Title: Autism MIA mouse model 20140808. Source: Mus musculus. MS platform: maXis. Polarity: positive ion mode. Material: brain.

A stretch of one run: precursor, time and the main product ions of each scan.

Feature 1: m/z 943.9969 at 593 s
	943.9879 ... 100
	159.0278 ... 63
	812.4508 ... 53
	137.0392 ... 42
	811.1874 ... 42
	773.5092 ... 41
	174.0119 ... 40
	291.0676 ... 40
	848.4116 ... 40
	304.0844 ... 39
	713.7175 ... 38
	753.6516 ... 37
	823.4208 ... 37
	292.0795 ... 36
	758.3755 ... 34
	845.3331 ... 34
	818.2651 ... 32
	836.0334 ... 32
	353.1377 ... 30
	820.7584 ... 29
	910.1545 ... 29
	835.3148 ... 28
	930.7321 ... 27
	749.0459 ... 27
	591.0555 ... 26
	751.1808 ... 26
	941.0420 ... 25
	344.0495 ... 23

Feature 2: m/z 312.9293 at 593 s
	276.9058 ... 100
	294.9165 ... 58
	137.0483 ... 42
	258.9001 ... 42
	130.8945 ... 40
	177.8971 ... 34
	265.0654 ... 32
	277.9103 ... 32
	168.1240 ... 32
	181.0244 ... 32
	211.0108 ... 32
	312.9261 ... 31
	260.9110 ... 28
	257.9431 ... 27
	152.9585 ... 25
	258.9373 ... 25
	311.1886 ... 25
	278.9175 ... 25
	174.9917 ... 23
	181.0057 ... 23
	273.0925 ... 23
	290.9218 ... 23
	296.8715 ... 23
	119.0345 ... 22
	215.8885 ... 22
	294.9820 ... 22
	303.9388 ... 22
	291.9062 ... 22

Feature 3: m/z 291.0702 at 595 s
	159.0271 ... 100
	291.0674 ... 52
	198.9282 ... 39
	160.0289 ... 34
	271.0620 ... 24
	248.8775 ... 23
	257.9234 ... 23
	211.9041 ... 22
	240.9487 ... 22
	245.8159 ... 21
	255.9380 ... 21
	257.9588 ... 21
	152.9534 ... 20
	155.9708 ... 20
	165.0314 ... 20
	183.8524 ... 20
	213.9148 ... 20
	163.0398 ... 20
	274.8728 ... 19
	196.9716 ... 19
	212.1213 ... 19
	255.0290 ... 19
	107.9398 ... 18
	232.9570 ... 18
	170.9173 ... 18
	260.9090 ... 18
	161.0048 ... 18
	205.9319 ... 18

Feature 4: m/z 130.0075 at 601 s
	118.0042 ... 100
	121.0368 ... 98
	125.9911 ... 77
	130.0067 ... 63

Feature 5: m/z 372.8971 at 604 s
	354.8855 ... 100
	372.8987 ... 47
	318.8780 ... 42
	130.0455 ... 33
	281.9076 ... 32
	294.9591 ... 32
	316.9301 ... 31
	341.3928 ... 31
	320.9892 ... 30
	353.9165 ... 30
	183.1125 ... 29
	232.9398 ... 28
	268.8546 ... 27
	331.9216 ... 27
	231.9333 ... 26
	333.0782 ... 26
	352.8661 ... 26
	221.0036 ... 25
	305.0293 ... 25
	324.8913 ... 25
	326.9770 ... 25
	328.9612 ... 25
	110.0369 ... 24
	355.8832 ... 24
	361.1127 ... 24
	162.0240 ... 24
	325.9351 ... 24
	159.0310 ... 23

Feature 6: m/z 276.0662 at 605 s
	234.9545 ... 100
	216.9434 ... 53
	180.9474 ... 45
	107.0639 ... 36
	228.0219 ... 33
	143.0088 ... 31
	264.1957 ... 30
	203.9228 ... 29
	135.0842 ... 29
	160.9422 ... 29
	180.9659 ... 29
	236.9933 ... 29
	208.9999 ... 28
	252.9635 ... 28
	162.9362 ... 28
	168.0083 ... 28
	237.9309 ... 28
	233.9359 ... 27
	273.9513 ... 27
	259.9178 ... 27
	235.9517 ... 26
	239.9657 ... 26
	124.9932 ... 26
	155.9862 ... 26
	199.0287 ... 26
	265.9569 ... 26
	269.0563 ... 26
	112.9869 ... 25

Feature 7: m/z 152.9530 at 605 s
	134.9396 ... 100
	116.9297 ... 79
	152.9559 ... 69
	122.0013 ... 65
	131.0020 ... 50
	128.0237 ... 47
	106.9887 ... 39
	111.0444 ... 36
	143.0015 ... 36
	133.8666 ... 34
	113.9613 ... 24
	128.9817 ... 21
	135.1604 ... 15
	110.0055 ... 12

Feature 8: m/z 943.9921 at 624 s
	943.9866 ... 100
	308.0682 ... 23
	866.2468 ... 21
	771.3500 ... 19
	695.4568 ... 17
	886.1411 ... 17
	865.7552 ... 15
	882.6581 ... 15
	309.0637 ... 14
	686.6749 ... 14
	833.9321 ... 13
	613.4446 ... 13
	760.8433 ... 13
	881.2408 ... 12
	923.4867 ... 12
	832.3079 ... 9
	855.4767 ... 9
	854.5058 ... 9
	854.8778 ... 7
	853.1810 ... 5
	214.0493 ... 2

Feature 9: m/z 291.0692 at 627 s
	159.0278 ... 100
	259.8943 ... 78
	230.9259 ... 63
	152.9515 ... 48
	244.0399 ... 47
	234.9592 ... 46
	268.9033 ... 46
	214.1600 ... 44
	226.9275 ... 44
	246.8905 ... 43
	133.0559 ... 43
	238.9690 ... 43
	258.9156 ... 42
	264.9075 ... 42
	277.9020 ... 42
	242.9074 ... 39
	154.0157 ... 39
	276.0620 ... 39
	277.9650 ... 38
	196.9249 ... 35
	149.9514 ... 34
	206.9125 ... 34
	220.9052 ... 34
	288.9587 ... 34
	134.9364 ... 33
	237.9772 ... 33
	279.9077 ... 33
	158.9933 ... 32

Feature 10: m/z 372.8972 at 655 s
	354.8840 ... 100
	336.8684 ... 53
	342.9458 ... 33
	347.9148 ... 27
	233.8992 ... 27
	353.0408 ... 27
	323.9306 ... 27
	270.0681 ... 26
	241.9905 ... 25
	256.0721 ... 25
	157.1879 ... 24
	320.8601 ... 24
	337.8886 ... 24
	300.9995 ... 23
	303.9425 ... 23
	335.8230 ... 23
	173.0481 ... 23
	322.9543 ... 23
	239.0085 ... 23
	319.9217 ... 23
	338.4078 ... 23
	329.8915 ... 22
	198.9865 ... 22
	354.3460 ... 22
	270.9348 ... 21
	372.8933 ... 21
	355.0313 ... 20
	110.0700 ... 20

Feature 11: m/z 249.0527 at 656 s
	203.0486 ... 100
	100.0237 ... 41
	146.9157 ... 41
	214.0491 ... 33
	146.0301 ... 32
	162.0203 ... 30
	211.9046 ... 30
	182.9381 ... 29
	202.9669 ... 29
	164.9245 ... 28
	145.0058 ... 27
	194.9179 ... 27
	236.9810 ... 27
	193.9364 ... 27
	200.0426 ... 27
	157.0359 ... 26
	217.9417 ... 26
	226.9271 ... 26
	154.8928 ... 26
	239.9841 ... 26
	192.9776 ... 25
	173.9309 ... 24
	211.9596 ... 24
	223.9327 ... 24
	116.0210 ... 24
	140.9189 ... 24
	164.0625 ... 24
	212.0030 ... 24

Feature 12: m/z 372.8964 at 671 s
	354.8803 ... 100
	145.0630 ... 62
	304.8926 ... 62
	328.8986 ... 62
	330.8813 ... 61
	336.8712 ... 59
	355.8954 ... 59
	309.3566 ... 57
	371.0370 ... 56
	192.9100 ... 54
	309.0034 ... 53
	270.0547 ... 52
	174.9942 ... 51
	353.8889 ... 51
	307.9034 ... 50
	245.0559 ... 49
	260.9280 ... 49
	346.8735 ... 47
	334.8575 ... 44
	276.0644 ... 43
	337.8625 ... 43
	347.8772 ... 43
	192.9984 ... 41
	301.9900 ... 41
	306.0499 ... 41
	258.8923 ... 40
	329.8910 ... 40
	198.1008 ... 39

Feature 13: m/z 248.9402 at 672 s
	203.0473 ... 100
	212.9113 ... 33
	194.9063 ... 28
	182.9341 ... 24
	145.9504 ... 24
	116.0133 ... 23
	194.9535 ... 22
	196.9074 ... 22
	243.9395 ... 21
	247.1082 ... 21
	139.0060 ... 20
	146.0277 ... 20
	158.9275 ... 20
	158.9901 ... 20
	173.9593 ... 20
	218.0292 ... 19
	160.9998 ... 18
	170.9615 ... 18
	232.9266 ... 18
	237.9946 ... 18
	134.9636 ... 17
	164.9215 ... 17
	170.9225 ... 17
	218.9845 ... 17
	100.0252 ... 17
	163.0271 ... 17
	190.9210 ... 17
	204.0812 ... 17

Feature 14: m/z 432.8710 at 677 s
	432.8684 ... 100
	357.9100 ... 62
	319.0454 ... 58
	371.8760 ... 52
	279.0622 ... 46
	221.0018 ... 44
	356.8762 ... 42
	394.2753 ... 42
	413.8272 ... 39
	316.8825 ... 38
	357.0603 ... 38
	414.8688 ... 38
	388.0146 ... 37
	370.8606 ... 36
	256.0429 ... 35
	350.8689 ... 34
	137.0483 ... 32
	352.9167 ... 30
	386.8795 ... 30
	415.8319 ... 30
	414.8429 ... 29
	335.3632 ... 28
	388.8571 ... 28
	406.9711 ... 27
	308.8878 ... 26
	406.8548 ... 25
	414.8533 ... 25
	416.8544 ... 25

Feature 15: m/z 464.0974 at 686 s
	335.0595 ... 100
	383.9337 ... 50
	435.8485 ... 47
	306.9699 ... 44
	337.0710 ... 44
	188.9869 ... 43
	370.8799 ... 43
	354.2492 ... 42
	157.0163 ... 41
	412.9758 ... 41
	446.8634 ... 41
	443.9603 ... 40
	199.0064 ... 39
	373.4322 ... 39
	162.0226 ... 37
	179.0505 ... 37
	319.0454 ... 37
	359.8665 ... 36
	394.9247 ... 35
	406.8364 ... 33
	274.0305 ... 32
	411.8492 ... 32
	464.0997 ... 32
	142.0307 ... 31
	137.0605 ... 30
	438.3637 ... 30
	291.0582 ... 29
	368.8849 ... 29

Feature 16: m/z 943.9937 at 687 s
	944.0023 ... 100
	863.9193 ... 33
	723.0781 ... 31
	742.6830 ... 30
	849.2014 ... 28
	855.6980 ... 24
	720.8340 ... 21
	748.6777 ... 21
	839.9208 ... 21
	816.3228 ... 8
	808.8350 ... 7

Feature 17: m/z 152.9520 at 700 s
	134.9411 ... 100
	110.9730 ... 66
	137.0578 ... 47
	127.0713 ... 46
	129.9907 ... 38
	116.9330 ... 34
	120.9644 ... 33
	118.9694 ... 30
	147.1084 ... 21

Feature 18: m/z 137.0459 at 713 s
	137.0488 ... 100
	133.9806 ... 87
	110.0349 ... 72
	134.9410 ... 70
	117.9667 ... 56
	134.9779 ... 52
	123.0335 ... 50
	115.9662 ... 45
	106.9631 ... 44
	108.1261 ... 42
	117.0149 ... 39
	98.9584 ... 38
	87.0056 ... 37
	116.9311 ... 37
	115.9311 ... 35
	124.9732 ... 21
	130.8402 ... 10
	135.1743 ... 10

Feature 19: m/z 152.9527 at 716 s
	152.9506 ... 100
	116.9332 ... 62
	134.9432 ... 62
	142.9870 ... 51
	131.0071 ... 49
	138.0163 ... 46
	106.9691 ... 45
	118.0127 ... 45
	134.9869 ... 43
	130.1675 ... 40
	67.0039 ... 38
	124.9997 ... 34
	100.9921 ... 34
	124.0411 ... 34
	136.0401 ... 34
	118.9195 ... 33
	119.9278 ... 29
	135.9450 ... 28
	146.9878 ... 23

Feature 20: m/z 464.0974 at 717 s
	464.0962 ... 100
	368.8916 ... 82
	446.8614 ... 66
	188.9776 ... 65
	464.1039 ... 65
	319.0532 ... 61
	144.0079 ... 52
	179.0470 ... 52
	348.4231 ... 52
	290.8406 ... 47
	357.3806 ... 47
	317.0602 ... 46
	339.9495 ... 46
	409.3503 ... 46
	428.2922 ... 46
	369.0218 ... 44
	157.0109 ... 43
	170.0219 ... 43
	162.0206 ... 42
	319.3765 ... 42
	114.0376 ... 42
	158.0191 ... 42
	330.1263 ... 42
	337.0605 ... 42
	390.8485 ... 42
	392.8324 ... 42
	375.3591 ... 40
	449.8782 ... 40

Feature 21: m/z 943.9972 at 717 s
	943.9836 ... 100
	864.7070 ... 36
	851.9315 ... 26
	623.2538 ... 15

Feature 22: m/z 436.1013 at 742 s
	307.0585 ... 100
	398.9690 ... 50
	380.2872 ... 48
	397.9092 ... 45
	373.3778 ... 43
	313.8570 ... 43
	370.8615 ... 43
	129.9341 ... 40
	175.0208 ... 39
	379.8569 ... 39
	227.2267 ... 38
	361.0541 ... 38
	290.0391 ... 37
	337.0302 ... 37
	373.0551 ... 37
	312.9277 ... 37
	346.0259 ... 36
	394.4856 ... 36
	102.0903 ... 35
	141.0251 ... 35
	162.0413 ... 35
	397.8695 ... 35
	377.9100 ... 34
	350.8847 ... 33
	396.8588 ... 33
	362.0685 ... 32
	371.8501 ... 32
	212.9073 ... 31

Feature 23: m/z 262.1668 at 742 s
	262.1640 ... 100
	234.9533 ... 70
	218.8988 ... 59
	257.2477 ... 57
	232.0327 ... 56
	244.9350 ... 55
	157.9392 ... 53
	217.0414 ... 53
	158.0367 ... 52
	107.0823 ... 50
	163.9631 ... 47
	216.0260 ... 47
	246.9275 ... 47
	173.9754 ... 46
	189.9610 ... 46
	147.0121 ... 45
	135.9753 ... 44
	216.9319 ... 44
	240.0025 ... 44
	142.9895 ... 43
	235.9429 ... 42
	204.9575 ... 42
	218.9409 ... 42
	236.9564 ... 41
	259.1104 ... 40
	185.9021 ... 39
	164.9704 ... 38
	198.9753 ... 38

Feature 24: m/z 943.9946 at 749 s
	943.9891 ... 100
	887.2943 ... 38
	863.2280 ... 31
	135.0077 ... 28
	851.7223 ... 28
	900.5640 ... 24
	588.5398 ... 19
	865.8883 ... 19
	881.6053 ... 18
	926.6422 ... 13
	924.2466 ... 12

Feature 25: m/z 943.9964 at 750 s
	943.9925 ... 100
	836.6149 ... 22
	839.1130 ... 22
	136.0588 ... 20
	826.2199 ... 19
	279.9039 ... 18
	801.6508 ... 18
	472.8378 ... 16
	718.6991 ... 14
	887.9641 ... 13
	864.6546 ... 12
	820.6622 ... 11
	919.8213 ... 10
	929.3867 ... 5
	562.9911 ... 5
	552.2805 ... 4

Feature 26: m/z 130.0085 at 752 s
	96.5110 ... 100
	52.2187 ... 79
	116.9288 ... 76
	97.4960 ... 71
	115.5091 ... 65
	99.9976 ... 62
	109.2393 ... 35

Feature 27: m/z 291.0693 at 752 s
	159.0285 ... 100
	234.9511 ... 78
	227.0350 ... 64
	245.0338 ... 62
	204.9746 ... 61
	261.9283 ... 60
	244.9256 ... 59
	192.9352 ... 58
	117.0514 ... 56
	170.9177 ... 54
	201.1409 ... 53
	227.9557 ... 53
	159.0507 ... 51
	158.9629 ... 50
	230.8953 ... 50
	228.9626 ... 48
	276.9775 ... 48
	254.0325 ... 47
	231.0436 ... 46
	212.8725 ... 45
	216.9418 ... 45
	182.8942 ... 44
	185.8995 ... 44
	233.0213 ... 44
	268.9290 ... 44
	172.0322 ... 44
	175.0972 ... 43
	260.9766 ... 43

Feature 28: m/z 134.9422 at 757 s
	116.9340 ... 100
	115.9684 ... 89
	106.9641 ... 72
	124.9720 ... 63
	134.9395 ... 56
	88.9584 ... 54
	119.0412 ... 48
	110.9711 ... 44
	97.9551 ... 43
	116.9676 ... 43
	92.1142 ... 38
	106.0560 ... 36
	120.9274 ... 31
	125.9756 ... 18
	97.9738 ... 12

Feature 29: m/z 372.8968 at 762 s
	354.8861 ... 100
	355.8883 ... 69
	307.0849 ... 66
	355.0631 ... 59
	313.3603 ... 51
	336.8795 ... 51
	318.8629 ... 48
	308.0677 ... 43
	276.0613 ... 42
	245.9503 ... 39
	288.3432 ... 39
	348.8658 ... 39
	361.3875 ... 39
	359.8619 ... 39
	335.9029 ... 38
	345.8925 ... 38
	299.9048 ... 37
	312.9838 ... 37
	275.9225 ... 37
	237.2502 ... 36
	309.2450 ... 35
	327.8755 ... 35
	267.2682 ... 34
	314.9145 ... 34
	168.0622 ... 33
	324.8974 ... 33
	334.1159 ... 32
	237.9091 ... 31

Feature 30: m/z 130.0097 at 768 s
	116.9265 ... 100
	96.0114 ... 95
	118.0084 ... 57
	113.0079 ... 49

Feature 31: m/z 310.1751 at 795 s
	276.9044 ... 100
	310.1779 ... 66
	294.9122 ... 61
	174.9129 ... 53
	308.1201 ... 36
	289.0258 ... 33
	308.0015 ... 33
	213.1222 ... 32
	246.1095 ... 32
	135.0101 ... 31
	276.0614 ... 31
	286.8999 ... 31
	299.0809 ... 31
	308.0887 ... 31
	118.0581 ... 31
	156.0257 ... 31
	280.0269 ... 31
	144.0686 ... 30
	291.8961 ... 30
	206.9407 ... 30
	227.0588 ... 30
	244.9535 ... 29
	179.0502 ... 28
	204.0333 ... 28
	269.9129 ... 28
	283.0263 ... 28
	112.0510 ... 28
	279.0096 ... 28

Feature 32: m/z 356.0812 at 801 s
	222.0311 ... 100
	137.0462 ... 65
	222.0014 ... 56
	193.0047 ... 52
	290.0679 ... 47
	136.0607 ... 46
	224.0396 ... 45
	329.2200 ... 45
	165.0185 ... 43
	280.8327 ... 43
	315.0699 ... 43
	349.6899 ... 42
	249.1289 ... 41
	300.1203 ... 41
	348.7052 ... 41
	197.1422 ... 40
	240.0425 ... 40
	254.0174 ... 40
	328.0701 ... 40
	262.9880 ... 39
	335.0107 ... 39
	156.0232 ... 39
	208.9450 ... 39
	165.0418 ... 38
	241.0188 ... 38
	127.1117 ... 37
	324.0600 ... 37
	136.9346 ... 36

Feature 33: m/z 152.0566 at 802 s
	152.0571 ... 100
	135.0264 ... 54
	107.0337 ... 35
	110.0056 ... 33
	110.0574 ... 33
	137.0438 ... 31
	129.0243 ... 31
	134.9381 ... 29
	110.0323 ... 24
	116.9307 ... 24
	128.0189 ... 24
	150.0970 ... 24
	132.0070 ... 21

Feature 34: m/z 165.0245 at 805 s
	137.0460 ... 100
	125.9858 ... 70
	134.0213 ... 41
	136.0217 ... 41
	136.9625 ... 39
	122.9871 ... 38
	110.0328 ... 34
	98.9722 ... 30
	110.9815 ... 30
	142.0234 ... 29
	122.0736 ... 28
	165.0266 ... 26
	142.9776 ... 26
	128.9884 ... 24
	109.9199 ... 23
	137.1487 ... 21
	120.9733 ... 20
	140.0398 ... 16
	138.0374 ... 11

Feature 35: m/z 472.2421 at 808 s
	472.2384 ... 100
	129.1045 ... 88
	364.0613 ... 58
	162.0264 ... 53
	244.1605 ... 52
	137.0459 ... 50
	152.0544 ... 48
	299.0844 ... 46
	454.5337 ... 41
	405.9177 ... 39
	340.0535 ... 38
	438.1006 ... 38
	445.8132 ... 38
	101.1141 ... 38
	213.9733 ... 36
	469.2341 ... 35
	262.0923 ... 35
	334.9052 ... 35
	461.9572 ... 33
	232.0811 ... 32
	347.1696 ... 32
	378.1921 ... 32
	431.9914 ... 32
	125.0754 ... 32
	418.0822 ... 32
	432.9839 ... 32
	449.7601 ... 32
	359.8055 ... 31

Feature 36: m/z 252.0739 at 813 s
	234.9473 ... 100
	137.0434 ... 73
	216.9375 ... 72
	198.9237 ... 56
	235.9425 ... 36
	241.0449 ... 26
	186.1869 ... 24
	143.0276 ... 22
	175.1208 ... 22
	198.0200 ... 21
	211.0169 ... 20
	214.0374 ... 20
	126.0447 ... 20
	190.9819 ... 20
	229.0197 ... 20
	212.9131 ... 19
	136.0741 ... 19
	162.0135 ... 19
	164.9244 ... 19
	233.9328 ... 19
	183.0233 ... 18
	163.0249 ... 18
	191.9201 ... 18
	193.0788 ... 18
	192.0248 ... 17
	212.1391 ... 17
	247.0682 ... 17
	167.0688 ... 17

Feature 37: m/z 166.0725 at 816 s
	133.9767 ... 100
	142.9818 ... 65
	124.9721 ... 62
	102.0521 ... 43
	164.0165 ... 41
	134.9824 ... 40
	134.0161 ... 39
	96.9960 ... 39
	126.9706 ... 39
	148.0312 ... 37
	89.9513 ... 35
	115.0336 ... 34
	152.9438 ... 34
	126.0558 ... 34
	166.0717 ... 33
	115.9717 ... 32
	150.0509 ... 31
	124.9420 ... 30
	106.9646 ... 30
	111.0946 ... 30
	148.0748 ... 27
	134.0875 ... 24
	135.0424 ... 23
	112.0145 ... 21
	163.0604 ... 21
	135.9683 ... 20
	153.0422 ... 20
	146.9252 ... 18

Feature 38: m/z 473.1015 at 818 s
	473.1068 ... 100
	299.0789 ... 58
	136.0542 ... 48
	396.8985 ... 35
	194.8624 ... 33
	307.0776 ... 32
	392.9036 ... 32
	321.1096 ... 31
	230.1013 ... 30
	173.0011 ... 28
	206.0465 ... 27
	238.0709 ... 27
	466.1125 ... 27
	129.1014 ... 27
	278.0044 ... 27
	285.0608 ... 27
	344.0580 ... 27
	413.0885 ... 27
	470.2213 ... 27
	440.1969 ... 26
	132.0095 ... 26
	146.8121 ... 26
	201.1353 ... 26
	387.6945 ... 26
	315.1866 ... 25
	453.9111 ... 25
	112.0356 ... 25
	179.0928 ... 25

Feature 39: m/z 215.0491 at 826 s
	169.0627 ... 100
	215.0465 ... 62
	125.0703 ... 57
	193.0024 ... 36
	174.9898 ... 34
	151.0489 ... 33
	133.9783 ... 29
	170.9645 ... 29
	164.9270 ... 29
	154.9299 ... 27
	112.0714 ... 25
	122.0452 ... 25
	126.9706 ... 23
	134.9742 ... 23
	175.0367 ... 23
	200.9746 ... 22
	170.0765 ... 22
	194.0444 ... 22
	186.9318 ... 21
	151.9643 ... 20
	186.1273 ... 20
	212.9538 ... 20
	156.9606 ... 20
	169.0873 ... 19
	121.9858 ... 19
	180.9442 ... 19
	97.0724 ... 19
	130.0997 ... 19

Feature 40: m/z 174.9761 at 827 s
	174.9749 ... 100
	156.9598 ... 71
	124.9739 ... 65
	158.9644 ... 51
	138.9518 ... 46
	141.0274 ... 37
	158.0005 ... 37
	124.9998 ... 35
	146.0155 ... 35
	153.0028 ... 34
	153.0545 ... 33
	172.9656 ... 33
	133.9931 ... 32
	134.9893 ... 32
	144.9602 ... 32
	106.9922 ... 31
	159.0255 ... 31
	139.9339 ... 28
	170.9696 ... 28
	84.0048 ... 27
	148.9253 ... 27
	148.9689 ... 27
	164.9576 ... 27
	173.0795 ... 27
	115.9695 ... 26
	165.0137 ... 26
	121.9682 ... 25
	102.0079 ... 25

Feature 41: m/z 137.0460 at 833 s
	137.0453 ... 100
	128.9860 ... 52
	119.0345 ... 50
	106.9637 ... 47
	97.9638 ... 45
	120.0389 ... 42
	74.9257 ... 39
	115.9652 ... 39
	134.9418 ... 36
	134.9753 ... 24

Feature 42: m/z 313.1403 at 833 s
	294.9093 ... 100
	276.9046 ... 77
	258.9027 ... 74
	288.9141 ... 47
	293.7641 ... 44
	265.0201 ... 41
	274.0595 ... 41
	271.9830 ... 40
	191.8841 ... 39
	279.0294 ... 38
	228.0936 ... 38
	286.1358 ... 38
	253.0169 ... 37
	285.0504 ... 37
	308.9268 ... 37
	229.0195 ... 36
	305.0700 ... 36
	79.9986 ... 34
	137.0392 ... 34
	203.0998 ... 34
	259.8893 ... 34
	296.9107 ... 34
	177.0336 ... 32
	250.0933 ... 32
	259.7347 ... 32
	307.1783 ... 32
	255.0325 ... 31
	255.8906 ... 31

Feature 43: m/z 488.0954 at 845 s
	488.0909 ... 100
	339.0526 ... 38
	350.8620 ... 35
	449.9201 ... 31
	444.2064 ... 29
	432.1111 ... 28
	315.7619 ... 27
	320.1718 ... 26
	399.2109 ... 26
	376.9400 ... 25
	380.0038 ... 25
	481.9044 ... 25
	183.1226 ... 25
	238.0594 ... 25
	402.8545 ... 25
	142.0493 ... 24
	137.0405 ... 24
	265.0881 ... 23
	440.2089 ... 23
	466.8678 ... 23
	145.0679 ... 23
	335.8482 ... 23
	371.8958 ... 23
	204.8691 ... 23
	209.0254 ... 23
	113.0861 ... 22
	116.0680 ... 22
	233.0453 ... 22

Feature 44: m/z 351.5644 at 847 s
	349.1580 ... 100
	130.0450 ... 94
	221.9282 ... 91
	242.0149 ... 91
	257.0797 ... 88
	342.1010 ... 87
	143.0250 ... 80
	276.9241 ... 80
	285.0334 ... 80
	256.0527 ... 78
	266.0266 ... 78
	127.0494 ... 75
	212.9214 ... 75
	94.1133 ... 71
	245.1338 ... 71
	263.0265 ... 71
	185.1651 ... 70
	210.0557 ... 70
	236.0142 ... 70
	306.9934 ... 70
	287.0310 ... 68
	307.1572 ... 68
	111.0735 ... 67
	213.9847 ... 67
	233.0239 ... 67
	264.9844 ... 67
	129.0650 ... 65
	136.0609 ... 65

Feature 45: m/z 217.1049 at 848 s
	169.0275 ... 100
	154.9906 ... 62
	187.0314 ... 59
	182.9611 ... 56
	125.8860 ... 55
	103.0064 ... 54
	147.0118 ... 52
	194.0330 ... 52
	200.1379 ... 52
	169.0043 ... 51
	198.0420 ... 51
	124.9907 ... 50
	155.9188 ... 50
	116.9996 ... 49
	193.0103 ... 49
	113.1135 ... 48
	130.0654 ... 47
	156.0007 ... 46
	153.9807 ... 45
	161.0074 ... 44
	183.0230 ... 44
	165.1618 ... 43
	201.0222 ... 43
	110.9834 ... 43
	200.9232 ... 43
	170.0658 ... 41
	126.0043 ... 39
	140.9187 ... 39

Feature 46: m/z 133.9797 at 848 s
	112.0124 ... 100
	116.9782 ... 90
	113.0481 ... 82
	124.9720 ... 75
	93.9958 ... 71
	97.9891 ... 67
	121.0148 ... 62
	133.9769 ... 62
	103.0004 ... 47
	59.9934 ... 29
	115.9653 ... 24

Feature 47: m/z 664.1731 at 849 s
	664.1751 ... 100
	437.1530 ... 99
	660.3564 ... 62
	532.5434 ... 61
	611.3277 ... 61
	209.0398 ... 57
	378.1611 ... 57
	459.5499 ... 57
	177.0277 ... 55
	566.1881 ... 55
	289.0572 ... 54
	443.2139 ... 53
	494.5582 ... 53
	136.0610 ... 52
	660.7806 ... 52
	312.0663 ... 49
	335.0799 ... 49
	583.0149 ... 49
	441.1232 ... 48
	616.3774 ... 48
	646.3083 ... 48
	498.2176 ... 47
	644.5201 ... 47
	309.0947 ... 46
	466.9711 ... 46
	624.5500 ... 46
	661.7880 ... 46
	185.0706 ... 44

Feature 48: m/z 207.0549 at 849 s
	146.0573 ... 100
	207.0542 ... 73
	189.0408 ... 58
	168.0313 ... 49
	168.9269 ... 47
	176.9895 ... 46
	121.0607 ... 43
	164.0776 ... 42
	205.0200 ... 41
	164.9754 ... 40
	128.9838 ... 39
	116.9330 ... 37
	140.9849 ... 37
	150.0528 ... 37
	165.0367 ... 37
	193.0704 ... 37
	130.9492 ... 36
	143.0465 ... 36
	166.9556 ... 35
	129.9884 ... 34
	182.0131 ... 34
	149.1340 ... 33
	200.9519 ... 33
	159.0155 ... 33
	160.9975 ... 33
	169.9882 ... 33
	192.0717 ... 33
	120.9513 ... 32

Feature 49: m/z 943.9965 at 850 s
	944.0011 ... 100
	724.5964 ... 45
	718.4221 ... 32
	897.5596 ... 29
	376.1185 ... 29
	591.2447 ... 28
	840.1617 ... 28
	138.0538 ... 27
	615.9632 ... 25
	936.0244 ... 25
	590.7419 ... 24
	656.3925 ... 23
	941.0562 ... 23
	292.1172 ... 22
	806.8220 ... 22
	828.8513 ... 21
	247.0963 ... 21
	734.6997 ... 20
	534.0682 ... 18
	759.3842 ... 18
	601.3005 ... 15
	637.0908 ... 15
	674.0603 ... 15
	931.4126 ... 15
	564.9462 ... 14
	630.1335 ... 13
	399.1398 ... 12
	728.6541 ... 11

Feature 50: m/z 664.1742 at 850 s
	293.1085 ... 100
	664.1679 ... 77
	437.1560 ... 66
	591.0610 ... 61
	535.1259 ... 58
	660.7913 ... 48
	493.8733 ... 47
	419.1402 ... 43
	566.1985 ... 42
	355.2562 ... 41
	566.5448 ... 40
	593.7228 ... 40
	288.0835 ... 39
	147.0579 ... 38
	162.0970 ... 38
	285.0540 ... 38
	540.3038 ... 36
	147.0892 ... 35
	234.0483 ... 35
	303.0799 ... 34
	492.0544 ... 34
	336.0964 ... 33
	184.0928 ... 32
	232.9666 ... 32
	400.9972 ... 32
	537.1562 ... 32
	261.1261 ... 31
	390.1060 ... 31

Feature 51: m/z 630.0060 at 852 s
	630.0099 ... 100
	230.1403 ... 30
	268.1304 ... 24
	234.9281 ... 22
	628.0582 ... 22
	627.7643 ... 22
	523.9195 ... 21
	578.4577 ... 20
	601.8170 ... 20
	501.9483 ... 19
	413.7268 ... 19
	547.2542 ... 19
	312.0522 ... 19
	457.2381 ... 19
	464.8850 ... 19
	488.7426 ... 18
	341.1823 ... 18
	491.1634 ... 18
	129.0961 ... 17
	137.0648 ... 17
	361.6711 ... 17
	398.9647 ... 17
	581.8679 ... 17
	187.1159 ... 16
	533.9208 ... 16
	550.3052 ... 16
	623.6377 ... 16
	626.7533 ... 16
